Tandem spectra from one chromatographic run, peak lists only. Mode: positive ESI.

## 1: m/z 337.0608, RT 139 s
132.009 7
138.065 8
146.019 5
175.055 23
178.045 5
203.077 100
203.999 70
217.075 66
221.055 10
233.087 20
247.093 88
275.076 6
279.117 65
291.095 11
293.124 11

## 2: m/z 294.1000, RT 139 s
132.088 17
133.134 8
160.100 100
161.072 50
247.139 8
248.167 7

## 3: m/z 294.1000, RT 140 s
132.095 18
133.172 6
160.056 100
161.049 57
247.124 7
248.140 9

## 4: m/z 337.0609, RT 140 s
132.040 8
138.094 8
146.043 5
175.073 25
178.046 4
203.107 100
204.031 73
217.102 69
221.100 11
233.099 21
247.118 89
275.105 7
279.149 65
291.117 10
293.148 11

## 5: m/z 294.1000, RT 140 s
132.121 20
133.089 10
160.080 100
161.069 84
247.114 5
248.148 12

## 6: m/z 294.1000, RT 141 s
132.082 18
133.085 10
160.074 100
161.067 76
247.111 6
248.126 12

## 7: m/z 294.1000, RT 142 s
132.087 17
133.092 8
160.140 100
161.084 74
247.172 6
248.147 11

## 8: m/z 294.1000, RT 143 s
132.104 18
133.109 9
160.072 100
161.041 72
247.137 7
248.129 9

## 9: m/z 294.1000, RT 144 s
132.098 18
133.080 11
160.071 100
161.043 77
247.127 6
248.140 12

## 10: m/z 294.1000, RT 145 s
132.075 18
133.070 8
160.057 100
161.057 65
247.158 7
248.105 9

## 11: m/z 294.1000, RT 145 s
132.083 19
133.064 10
160.043 100
161.037 76
247.115 5
248.096 12

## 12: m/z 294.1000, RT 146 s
132.083 15
133.095 8
160.116 100
161.062 63
247.152 7
248.136 9

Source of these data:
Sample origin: Homo sapiens
Acquired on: LTQ Orbitrap Velos (Thermo Scientific)
Preparation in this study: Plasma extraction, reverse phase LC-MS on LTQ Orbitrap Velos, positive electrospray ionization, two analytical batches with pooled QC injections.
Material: maternal plasma
Study: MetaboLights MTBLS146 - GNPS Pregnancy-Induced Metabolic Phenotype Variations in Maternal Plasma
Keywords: Homo sapiens
